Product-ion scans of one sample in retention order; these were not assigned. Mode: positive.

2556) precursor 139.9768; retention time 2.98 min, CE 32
74.097 (999), 96.078 (239), 96.962 (39), 114.089 (162)

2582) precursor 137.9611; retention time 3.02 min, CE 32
91.940 (604), 95.086 (615), 110.060 (999), 121.029 (982), 121.101 (667)

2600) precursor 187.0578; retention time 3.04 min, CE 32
80.945 (318), 116.966 (271), 130.981 (115), 131.953 (118), 144.961 (99), 144.998 (237), 154.982 (215), 159.985 (248), 172.992 (958), 187.058 (999)

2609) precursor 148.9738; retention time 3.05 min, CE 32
78.997 (168), 84.960 (999), 93.013 (223), 105.935 (285), 106.992 (728), 111.024 (769), 121.008 (233), 121.028 (879), 125.002 (318), 139.017 (209)

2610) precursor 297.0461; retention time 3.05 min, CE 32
73.047 (273), 91.058 (80), 207.035 (36), 225.043 (157), 248.988 (67), 265.020 (400), 266.997 (332), 281.051 (999), 283.031 (907), 297.044 (261)

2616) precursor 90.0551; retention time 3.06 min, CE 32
70.065 (38), 71.929 (68), 72.081 (999), 72.937 (259)

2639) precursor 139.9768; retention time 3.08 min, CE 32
74.096 (999), 96.079 (251), 114.089 (166)

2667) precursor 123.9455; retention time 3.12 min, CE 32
59.931 (158), 92.900 (310), 93.013 (231), 96.043 (999), 96.055 (251), 109.967 (156), 111.022 (632), 112.039 (550)

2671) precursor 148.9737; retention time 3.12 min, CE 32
78.997 (210), 84.960 (999), 93.013 (223), 97.008 (219), 105.935 (331), 106.992 (685), 111.023 (929), 121.008 (210), 121.029 (867), 125.002 (420)

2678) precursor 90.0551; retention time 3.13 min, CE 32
70.065 (33), 71.929 (82), 72.081 (999), 72.937 (248)

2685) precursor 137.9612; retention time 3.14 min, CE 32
81.070 (433), 95.087 (338), 110.059 (686), 120.044 (459), 121.028 (999), 121.100 (442)

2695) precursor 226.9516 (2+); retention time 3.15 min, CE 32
90.977 (200), 132.903 (61), 183.910 (64), 192.981 (100), 209.017 (37), 210.990 (169), 212.963 (79), 228.999 (999), 230.996 (67), 247.011 (84)

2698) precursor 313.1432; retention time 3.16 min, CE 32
91.054 (196), 149.024 (91), 265.020 (61), 267.000 (39), 281.051 (243), 283.032 (149), 297.046 (64), 298.983 (36), 299.062 (999), 299.139 (39)

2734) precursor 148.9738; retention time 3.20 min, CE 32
78.997 (171), 84.960 (999), 93.013 (318), 105.935 (189), 106.993 (648), 111.023 (867), 121.008 (194), 121.027 (949), 125.003 (398), 139.018 (246)

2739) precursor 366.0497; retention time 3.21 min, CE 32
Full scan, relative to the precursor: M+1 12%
110.976 (75), 126.970 (138), 144.981 (79), 190.019 (88), 208.028 (999), 226.039 (275), 250.038 (213), 262.039 (76), 278.034 (443), 306.030 (152)

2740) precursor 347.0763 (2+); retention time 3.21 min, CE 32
152.071 (999), 153.072 (66), 156.320 (63), 203.942 (70), 208.027 (245), 223.203 (62), 262.042 (62), 278.031 (99), 304.049 (78), 306.027 (65)

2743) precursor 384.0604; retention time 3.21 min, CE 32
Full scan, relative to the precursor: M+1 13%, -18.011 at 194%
126.971 (120), 208.028 (999), 226.000 (147), 226.045 (236), 236.021 (68), 240.988 (101), 250.039 (223), 278.033 (479), 306.031 (281), 366.052 (87)

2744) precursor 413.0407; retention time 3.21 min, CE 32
91.055 (315), 102.925 (195), 134.061 (206), 171.004 (241), 189.018 (361), 208.031 (250), 209.032 (291), 222.992 (409), 265.002 (630), 301.139 (999)

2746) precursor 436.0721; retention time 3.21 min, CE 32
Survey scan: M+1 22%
87.259 (293), 123.270 (299), 129.258 (297), 134.060 (527), 152.070 (999), 259.383 (298), 288.034 (447)

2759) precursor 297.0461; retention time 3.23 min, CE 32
73.047 (232), 91.058 (100), 225.042 (154), 248.989 (63), 265.020 (365), 266.997 (378), 281.051 (946), 283.031 (999), 285.043 (40), 297.043 (311)

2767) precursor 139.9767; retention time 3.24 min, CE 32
74.096 (999), 96.079 (204), 114.089 (187)

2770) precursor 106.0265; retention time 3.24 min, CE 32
55.935 (999), 58.943 (98), 69.982 (87), 72.938 (177), 73.938 (148), 75.945 (106), 88.076 (146), 88.865 (82), 88.953 (420), 97.007 (128)

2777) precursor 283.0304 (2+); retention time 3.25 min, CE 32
267.002 (112), 268.924 (150), 268.981 (182), 285.010 (999), 301.060 (529)

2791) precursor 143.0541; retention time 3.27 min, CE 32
69.034 (404), 82.933 (360), 84.960 (918), 98.060 (761), 98.098 (334), 98.959 (699), 118.954 (999), 125.023 (505), 129.987 (337), 130.954 (608)

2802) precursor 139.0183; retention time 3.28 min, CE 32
74.096 (991), 83.049 (999), 88.952 (492), 93.070 (803), 95.086 (997), 97.065 (294), 111.023 (322), 121.027 (586), 121.101 (862)

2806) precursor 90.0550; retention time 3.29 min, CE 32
71.929 (69), 72.081 (999), 72.937 (194)

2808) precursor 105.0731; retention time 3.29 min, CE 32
55.935 (62), 56.943 (123), 72.937 (999), 73.047 (89), 86.954 (106), 86.993 (42), 90.948 (283), 91.058 (63), 102.948 (107), 105.070 (66)

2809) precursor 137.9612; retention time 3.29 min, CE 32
95.086 (491), 110.060 (698), 121.029 (999), 121.102 (813)

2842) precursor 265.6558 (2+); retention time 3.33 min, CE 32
84.959 (432), 86.096 (333), 98.975 (457), 132.103 (364), 144.982 (426), 158.996 (353), 204.622 (668), 208.882 (582), 237.910 (494), 283.033 (999)

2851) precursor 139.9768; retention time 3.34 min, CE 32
74.097 (999), 96.079 (211), 114.089 (186)

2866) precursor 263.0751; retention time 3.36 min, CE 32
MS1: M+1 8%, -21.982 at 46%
84.960 (71), 130.049 (20), 149.044 (39), 168.902 (19), 174.900 (69), 192.912 (47), 232.979 (19), 248.898 (70), 248.966 (98), 263.075 (999)

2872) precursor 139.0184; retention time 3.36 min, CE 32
69.071 (474), 74.096 (638), 83.049 (972), 93.070 (747), 95.049 (389), 95.086 (999), 111.024 (498), 121.028 (525), 121.100 (943)

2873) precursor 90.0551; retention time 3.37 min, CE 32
70.066 (39), 71.929 (94), 72.081 (999), 72.937 (238), 90.055 (32)

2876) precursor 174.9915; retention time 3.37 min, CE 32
82.942 (72), 84.960 (193), 98.960 (97), 100.991 (129), 118.964 (100), 132.979 (117), 146.995 (131), 161.010 (999), 165.006 (99), 174.990 (122)

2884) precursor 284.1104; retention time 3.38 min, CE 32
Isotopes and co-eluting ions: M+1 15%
268.001 (11), 268.976 (18), 269.979 (42), 271.711 (12), 284.110 (999)

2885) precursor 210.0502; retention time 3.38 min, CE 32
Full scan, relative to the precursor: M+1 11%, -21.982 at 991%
105.935 (8), 117.987 (7), 149.961 (7), 151.039 (7), 183.912 (9), 210.050 (999)

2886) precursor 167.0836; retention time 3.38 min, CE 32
120.081 (138), 121.084 (999), 132.053 (41)

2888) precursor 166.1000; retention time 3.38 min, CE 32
120.081 (999), 131.049 (35)

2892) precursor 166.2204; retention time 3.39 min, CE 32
120.081 (999), 131.049 (35)

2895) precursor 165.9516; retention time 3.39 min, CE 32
103.055 (31), 120.081 (999), 131.049 (32)

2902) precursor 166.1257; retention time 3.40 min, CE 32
120.081 (999), 131.049 (37)

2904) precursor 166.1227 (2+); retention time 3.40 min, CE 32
120.081 (999), 131.050 (39)

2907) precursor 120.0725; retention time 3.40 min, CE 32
91.054 (90), 93.070 (326), 103.054 (999)

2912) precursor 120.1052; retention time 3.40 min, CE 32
91.054 (75), 93.070 (318), 103.054 (999)

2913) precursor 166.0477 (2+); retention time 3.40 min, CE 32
120.081 (999), 131.049 (36)

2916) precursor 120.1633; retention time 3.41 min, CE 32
91.055 (64), 93.070 (300), 103.054 (999), 104.058 (45)

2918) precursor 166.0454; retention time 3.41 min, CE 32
120.081 (999), 131.049 (36)

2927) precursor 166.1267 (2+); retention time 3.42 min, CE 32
120.081 (999), 131.049 (41)

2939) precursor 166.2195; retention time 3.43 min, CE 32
120.081 (999)

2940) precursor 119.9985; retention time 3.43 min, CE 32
84.960 (71), 91.054 (77), 93.070 (275), 103.054 (999)

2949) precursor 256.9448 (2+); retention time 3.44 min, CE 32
84.960 (201), 140.069 (127), 162.899 (231), 182.908 (156), 200.918 (262), 214.934 (112), 216.916 (167), 224.918 (235), 242.929 (999), 243.018 (108)

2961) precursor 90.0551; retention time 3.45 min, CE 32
70.065 (35), 71.929 (73), 72.081 (999), 72.937 (196)

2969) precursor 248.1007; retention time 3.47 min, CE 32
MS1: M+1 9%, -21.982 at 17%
84.960 (181), 174.899 (126), 185.909 (106), 192.911 (75), 220.907 (80), 234.952 (295), 237.911 (104), 248.099 (999)

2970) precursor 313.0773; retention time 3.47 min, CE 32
91.054 (197), 149.023 (101), 265.020 (54), 266.999 (40), 281.050 (197), 283.029 (140), 297.048 (45), 299.062 (999), 299.141 (35)

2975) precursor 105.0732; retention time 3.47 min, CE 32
55.935 (57), 56.942 (114), 72.937 (999), 73.047 (96), 74.953 (42), 86.953 (122), 90.948 (291), 91.057 (76), 102.948 (106), 105.070 (79)

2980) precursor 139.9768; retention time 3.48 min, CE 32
74.096 (999), 96.078 (196), 114.089 (179)

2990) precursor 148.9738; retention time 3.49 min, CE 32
78.997 (165), 84.960 (999), 93.012 (185), 93.033 (126), 105.936 (159), 106.992 (518), 111.024 (580), 121.009 (166), 121.028 (718), 125.003 (148)

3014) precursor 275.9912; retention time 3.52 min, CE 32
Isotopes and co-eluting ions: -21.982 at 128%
196.035 (999), 275.990 (231)

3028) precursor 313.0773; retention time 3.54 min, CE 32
91.054 (170), 149.024 (74), 265.020 (56), 281.049 (185), 283.031 (139), 297.044 (50), 299.062 (999)

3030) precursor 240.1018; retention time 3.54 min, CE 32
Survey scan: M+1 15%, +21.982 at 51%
60.022 (7), 60.028 (8), 181.917 (16), 196.113 (7), 199.928 (6), 225.999 (9), 226.053 (28), 227.025 (6), 229.002 (7), 240.102 (999)

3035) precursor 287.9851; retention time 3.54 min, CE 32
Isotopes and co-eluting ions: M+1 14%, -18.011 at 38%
53.875 (61), 208.028 (452), 269.978 (146), 287.985 (999)

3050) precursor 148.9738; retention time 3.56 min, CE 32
78.997 (138), 84.960 (999), 93.013 (249), 105.934 (143), 106.993 (433), 111.023 (634), 121.007 (211), 121.028 (703), 125.002 (175), 139.018 (160)

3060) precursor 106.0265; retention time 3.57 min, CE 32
55.935 (999), 58.943 (131), 72.938 (290), 73.938 (188), 75.945 (152), 79.054 (146), 88.077 (145), 88.952 (503), 91.940 (140), 97.008 (159)

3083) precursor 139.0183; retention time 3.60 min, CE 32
69.070 (284), 74.097 (598), 83.049 (881), 88.953 (393), 93.069 (565), 95.085 (999), 111.024 (291), 121.028 (466), 121.102 (619), 133.139 (289)

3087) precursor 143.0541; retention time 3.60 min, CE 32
69.033 (405), 84.943 (616), 84.960 (653), 97.064 (508), 98.060 (415), 98.960 (999), 115.086 (489), 118.954 (670), 125.023 (902), 128.988 (522)

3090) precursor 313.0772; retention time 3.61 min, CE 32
91.054 (175), 149.024 (92), 265.021 (64), 267.000 (33), 281.049 (188), 283.030 (125), 297.047 (70), 299.062 (999)

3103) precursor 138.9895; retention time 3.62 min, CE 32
69.070 (394), 74.096 (636), 83.050 (674), 88.953 (433), 91.940 (278), 93.070 (849), 95.085 (999), 121.102 (716)

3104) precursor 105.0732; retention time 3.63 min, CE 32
55.935 (52), 56.942 (105), 72.937 (999), 73.047 (107), 86.953 (106), 86.993 (38), 90.948 (294), 91.057 (58), 102.948 (102), 105.070 (67)

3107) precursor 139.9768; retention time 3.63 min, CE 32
74.096 (999), 96.044 (36), 96.078 (167), 114.089 (152)

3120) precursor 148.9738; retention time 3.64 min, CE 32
78.997 (142), 84.960 (999), 93.013 (197), 97.006 (88), 105.935 (120), 106.992 (543), 111.024 (644), 121.008 (183), 121.029 (563), 125.002 (175)

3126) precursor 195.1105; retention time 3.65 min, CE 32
84.960 (962), 89.940 (176), 105.934 (664), 107.951 (170), 123.945 (214), 134.958 (186), 149.961 (999), 158.973 (180), 167.971 (230), 176.984 (360)

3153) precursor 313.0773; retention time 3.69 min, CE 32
91.054 (200), 149.024 (91), 265.020 (48), 266.997 (38), 281.050 (228), 283.029 (132), 297.049 (67), 299.062 (999)

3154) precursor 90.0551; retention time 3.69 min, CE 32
70.065 (34), 71.929 (70), 72.081 (999), 72.937 (163)

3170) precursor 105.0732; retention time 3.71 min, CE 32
55.935 (52), 56.942 (101), 72.937 (999), 73.047 (85), 74.953 (36), 86.953 (103), 90.948 (276), 91.058 (57), 102.948 (111), 105.070 (81)

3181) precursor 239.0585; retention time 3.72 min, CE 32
73.047 (85), 84.960 (73), 194.960 (106), 206.961 (94), 209.065 (106), 211.027 (91), 224.927 (92), 224.969 (140), 225.048 (999), 227.021 (256)

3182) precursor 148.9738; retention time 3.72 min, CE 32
78.997 (116), 84.960 (999), 93.013 (237), 105.934 (137), 106.992 (469), 111.024 (535), 121.009 (165), 121.029 (575), 125.002 (110), 139.018 (113)

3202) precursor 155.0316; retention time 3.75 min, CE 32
90.903 (410), 93.936 (118), 95.008 (95), 106.944 (268), 108.959 (269), 113.019 (999), 122.929 (321), 123.003 (118), 140.940 (299), 141.014 (564)

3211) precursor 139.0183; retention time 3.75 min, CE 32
74.097 (932), 83.049 (786), 88.953 (485), 93.070 (599), 95.013 (619), 95.086 (999), 96.078 (372), 111.023 (369), 121.028 (511), 121.102 (681)

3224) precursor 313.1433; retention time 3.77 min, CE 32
91.054 (162), 149.023 (82), 265.021 (56), 281.050 (209), 283.030 (148), 297.048 (54), 299.062 (999), 299.140 (33), 300.062 (33)

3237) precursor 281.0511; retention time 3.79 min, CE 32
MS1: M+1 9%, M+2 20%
73.047 (274), 208.883 (85), 234.952 (91), 236.875 (92), 238.951 (129), 248.973 (218), 265.019 (448), 266.927 (271), 267.000 (646), 281.052 (999)

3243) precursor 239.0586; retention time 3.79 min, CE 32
176.950 (73), 194.961 (87), 206.962 (87), 208.975 (91), 209.018 (75), 209.068 (124), 224.926 (133), 224.969 (163), 225.048 (999), 227.023 (303)

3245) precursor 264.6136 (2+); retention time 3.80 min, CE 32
102.055 (164), 110.071 (348), 132.081 (352), 148.061 (137), 159.092 (260), 168.577 (274), 170.060 (999), 195.089 (391), 256.099 (494), 342.142 (240)

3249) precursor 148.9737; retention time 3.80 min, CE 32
78.998 (128), 84.960 (999), 93.013 (174), 106.991 (502), 111.023 (419), 121.009 (231), 121.028 (710), 125.002 (181)

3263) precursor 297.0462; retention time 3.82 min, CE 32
73.047 (235), 91.057 (91), 225.043 (151), 248.989 (56), 265.020 (317), 266.996 (365), 281.051 (860), 283.030 (999), 285.045 (43), 297.045 (481)

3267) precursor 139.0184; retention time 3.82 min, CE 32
69.071 (315), 83.049 (714), 88.952 (428), 93.070 (318), 95.085 (999), 111.024 (369), 121.028 (482), 121.102 (447)

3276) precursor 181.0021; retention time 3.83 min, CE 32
84.960 (999), 102.970 (105), 105.935 (85), 106.993 (119), 111.023 (140), 121.008 (190), 139.018 (243), 149.002 (77), 149.025 (131), 163.037 (93)

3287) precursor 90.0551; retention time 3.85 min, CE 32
70.065 (36), 71.929 (65), 72.081 (999), 72.937 (150)

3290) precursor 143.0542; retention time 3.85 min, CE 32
82.933 (469), 84.960 (999), 98.059 (674), 98.097 (682), 98.959 (763), 118.954 (882), 125.023 (546), 125.061 (386), 128.987 (444), 130.955 (402)

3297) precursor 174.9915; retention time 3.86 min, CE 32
82.942 (73), 84.960 (133), 98.960 (119), 100.991 (101), 118.964 (101), 128.985 (72), 132.978 (102), 146.996 (98), 161.010 (999), 165.008 (82)

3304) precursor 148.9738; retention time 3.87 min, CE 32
78.997 (111), 84.960 (999), 93.013 (244), 105.935 (140), 106.992 (558), 111.023 (453), 121.009 (153), 121.028 (514), 125.001 (98), 139.018 (91)

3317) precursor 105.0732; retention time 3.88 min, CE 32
55.935 (42), 56.942 (123), 72.937 (999), 73.047 (111), 74.953 (38), 86.953 (106), 90.948 (310), 91.057 (78), 102.948 (105), 105.070 (78)

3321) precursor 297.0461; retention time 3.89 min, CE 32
73.047 (236), 91.058 (95), 225.043 (147), 248.990 (45), 265.020 (346), 266.997 (362), 281.051 (863), 283.030 (999), 285.046 (61), 297.045 (448)

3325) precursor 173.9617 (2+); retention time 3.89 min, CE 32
116.966 (50), 117.966 (47), 130.982 (42), 131.982 (69), 142.003 (41), 145.966 (62), 145.998 (44), 157.998 (59), 159.013 (100), 160.014 (999)

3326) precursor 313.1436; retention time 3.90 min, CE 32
91.055 (171), 149.023 (101), 265.020 (57), 281.052 (217), 283.030 (147), 297.045 (55), 299.062 (999), 299.140 (33)

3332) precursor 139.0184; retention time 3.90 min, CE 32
69.070 (306), 74.096 (592), 83.049 (908), 88.953 (525), 93.069 (409), 95.085 (999), 96.079 (334), 121.027 (364), 121.101 (665)

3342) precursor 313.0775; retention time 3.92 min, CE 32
91.054 (196), 149.024 (100), 265.020 (59), 281.050 (219), 283.031 (135), 297.048 (52), 299.062 (999)

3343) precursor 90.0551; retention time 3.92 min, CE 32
70.065 (33), 71.930 (39), 72.081 (999), 72.937 (98)

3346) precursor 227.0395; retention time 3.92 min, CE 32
90.976 (273), 132.904 (91), 144.998 (999), 183.912 (267), 192.982 (118), 201.925 (107), 203.939 (70), 210.989 (209), 212.963 (68), 213.924 (63)

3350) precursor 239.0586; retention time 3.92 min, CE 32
73.047 (131), 84.959 (97), 194.963 (94), 207.029 (87), 209.066 (121), 211.027 (129), 224.927 (95), 224.969 (153), 225.048 (999), 227.022 (300)

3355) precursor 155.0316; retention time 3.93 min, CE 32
90.903 (427), 93.936 (126), 95.009 (94), 106.944 (245), 108.959 (240), 113.019 (999), 122.929 (322), 123.003 (150), 140.940 (304), 141.013 (552)

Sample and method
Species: Homo sapiens
Instrument: Thermo Q Exactive HF-X Orbitrap
Study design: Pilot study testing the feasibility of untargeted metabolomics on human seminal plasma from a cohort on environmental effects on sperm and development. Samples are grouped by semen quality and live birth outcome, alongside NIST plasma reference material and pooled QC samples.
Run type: standard
Material: NIST SRM 1950 blood plasma
Run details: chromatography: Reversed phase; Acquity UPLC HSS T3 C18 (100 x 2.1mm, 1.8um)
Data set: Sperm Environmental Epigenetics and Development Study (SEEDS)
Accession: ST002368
